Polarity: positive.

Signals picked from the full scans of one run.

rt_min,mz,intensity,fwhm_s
4.59,464.500,4.8e3,2
4.59,272.132,4.2e3,3
4.59,561.262,4.1e3,3
4.59,324.130,4.0e3,4
4.59,544.267,1.1e4,3
4.59,545.280,4.3e3,3
4.60,287.173,6.3e3,2
4.62,367.134,5.4e3,3
4.62,236.999,5.0e3,16
4.63,250.177,1.6e4,6
4.65,255.942,1.1e4,8
4.65,177.951,4.9e3,36
4.66,601.270,4.2e3,2
4.66,279.089,1.1e4,3
4.67,130.966,3.0e4,113
4.67,255.137,1.0e4,3
4.67,486.253,7.0e3,3
4.67,243.628,6.3e3,3
4.67,301.073,5.0e3,38
4.67,355.261,4.9e3,3
4.67,470.286,1.2e4,3
4.67,264.144,8.9e3,2
4.67,247.151,4.9e3,3
4.68,773.300,8.7e3,4
4.69,271.188,1.1e4,2
4.70,272.936,7.2e3,8
4.70,237.002,5.5e3,4
4.70,383.326,4.8e3,2
4.71,215.093,5.0e3,125
4.71,247.176,7.6e3,3
4.72,277.130,5.0e3,3
4.73,292.150,1.9e4,3
4.73,259.120,9.4e3,3
4.73,292.153,1.9e4,3
4.73,416.312,7.7e3,3
4.73,583.757,6.6e3,2
4.74,165.046,6.5e3,66
4.76,156.041,9.3e3,255
4.76,236.999,5.6e3,16
4.76,129.979,4.1e3,158
4.77,669.213,8.5e3,3
4.78,359.290,4.4e3,2
4.78,260.166,5.3e3,3
4.79,128.019,9.9e3,36
4.79,218.148,4.4e3,5
4.79,218.151,4.6e3,15
4.80,255.942,1.0e4,11
4.80,208.943,6.1e3,167
4.81,416.314,1.6e4,7
4.81,552.229,5.2e3,6
4.83,353.155,1.2e4,3
4.83,235.630,1.1e4,3
4.83,226.628,7.6e3,3
4.83,447.240,2.1e4,4
4.83,431.274,2.0e4,3
4.83,233.130,1.5e4,3
4.83,493.246,1.4e4,3
4.83,235.633,1.2e4,3
4.83,337.251,8.4e3,2
4.83,426.319,6.1e3,3
4.83,465.252,5.3e3,3
4.83,215.121,4.9e3,1
4.84,237.002,4.8e3,3
4.84,701.239,4.1e3,4
4.86,255.945,9.8e3,3
4.86,365.275,8.1e3,3
4.86,383.326,6.3e3,3
4.87,123.040,1.2e4,270
4.87,255.157,4.1e3,2
4.89,215.093,4.5e3,14
4.90,299.182,1.5e4,3
4.90,235.633,2.9e4,3
4.90,247.141,2.8e4,3
4.90,245.138,2.3e4,3
4.90,534.273,1.5e4,3
4.90,226.628,1.4e4,2
4.90,321.256,1.3e4,3
4.90,529.293,1.2e4,3
4.90,415.774,8.7e3,2
4.90,490.281,8.2e3,3
4.90,236.133,7.5e3,3
4.90,460.287,6.1e3,3
4.90,583.252,5.8e3,3
4.90,513.317,5.7e3,3
4.90,248.158,5.2e3,2
4.90,451.280,5.1e3,2
4.90,470.258,5.0e3,3
4.90,780.550,4.9e3,2
4.90,171.137,4.9e3,3
4.90,602.250,4.8e3,3
4.90,351.178,4.5e3,3
4.90,452.250,4.0e3,3
4.91,256.145,2.2e4,3
4.91,414.773,1.7e4,2
4.91,937.577,1.6e4,2
4.91,506.278,1.5e4,3
4.91,494.285,1.3e4,3
4.91,488.769,1.2e4,2
4.91,618.225,1.1e4,3
4.91,485.221,8.1e3,3
4.91,307.127,7.3e3,3
4.91,370.167,7.0e3,3
4.91,556.252,6.9e3,3
4.91,295.618,6.7e3,3
4.91,480.279,6.1e3,2
4.91,635.212,5.4e3,3
4.91,488.494,5.1e3,2
4.91,472.525,4.9e3,2
4.91,573.243,4.3e3,3
4.91,307.635,4.8e3,3
4.92,230.246,2.4e4,2
4.94,759.289,5.9e3,3
4.96,616.176,1.4e4,3
4.97,255.942,1.0e4,3
4.97,583.253,1.2e4,3
4.97,218.151,4.9e3,4
4.98,272.933,8.2e3,22
4.98,288.287,8.0e3,7
4.98,385.305,5.3e3,2
5.00,783.316,4.7e3,2
5.01,773.299,2.1e4,6
5.01,249.159,7.5e3,3
5.01,315.622,7.2e3,4
5.01,316.130,5.9e3,4
5.01,573.241,5.9e3,4
5.01,481.278,4.7e3,3
5.01,217.158,4.3e3,3
5.01,504.236,4.2e3,3
5.01,529.290,4.1e3,3
5.01,173.131,1.6e4,2
5.01,188.919,1.5e4,2
5.01,101.949,1.1e4,1
5.01,91.053,9.1e3,1
5.01,273.955,6.8e3,2
5.01,77.038,4.9e3,3
5.02,248.158,3.1e4,3
5.02,494.285,2.8e4,2
5.02,415.774,2.5e4,2
5.02,488.772,2.4e4,3
5.02,775.313,2.2e4,5
5.02,321.257,2.1e4,3
5.02,472.525,1.8e4,2
5.02,461.307,1.5e4,3
5.02,712.923,1.5e4,2
5.02,488.493,1.3e4,2
5.02,247.138,1.2e4,2
5.02,618.225,1.2e4,3
5.02,526.247,1.2e4,3
5.02,432.520,1.2e4,2
5.02,506.275,1.2e4,4
5.02,450.321,1.2e4,3
5.02,556.250,1.2e4,3
5.02,480.277,1.1e4,3
5.02,307.128,1.1e4,4
5.02,921.601,1.0e4,2
5.02,351.178,9.1e3,3
5.02,415.883,8.1e3,2
5.02,780.548,6.9e3,3
5.02,239.152,6.2e3,3
5.02,795.283,6.0e3,3
5.02,704.934,6.0e3,2
5.02,286.615,5.3e3,4
5.02,495.749,4.6e3,3
5.02,602.253,4.1e3,3
5.02,299.139,1.3e4,4
5.02,475.171,1.3e4,4
5.02,226.628,8.1e3,4
5.02,572.221,5.8e3,4
5.02,295.619,5.3e3,4
5.02,115.053,5.3e3,3
5.03,761.298,1.1e4,3
5.03,760.288,6.4e3,4
5.06,200.237,2.2e4,3
5.06,313.154,7.5e3,7
5.07,236.999,4.8e3,2
5.08,288.291,2.9e4,4
5.09,255.945,1.1e4,27
5.09,272.936,7.3e3,3
5.09,147.035,4.7e3,43
5.10,272.933,8.2e3,12
5.11,158.961,1.1e4,161
5.11,400.127,5.1e3,5
5.12,318.105,1.4e4,4
5.14,255.942,9.8e3,3
5.14,214.251,9.1e3,3
5.16,82.014,6.4e3,261
5.16,348.990,5.4e3,4
5.16,350.989,4.6e3,5
5.17,743.289,5.4e3,4
5.17,251.000,4.0e3,3
5.17,761.298,1.1e4,7
5.17,647.270,8.3e3,4
5.18,470.256,2.1e4,3
5.18,244.638,1.7e4,3
5.18,759.283,1.3e4,7
5.18,226.628,9.9e3,3
5.18,299.138,7.8e3,3
5.18,454.280,6.8e3,3
5.18,447.238,4.6e3,3
5.18,337.252,1.2e4,3
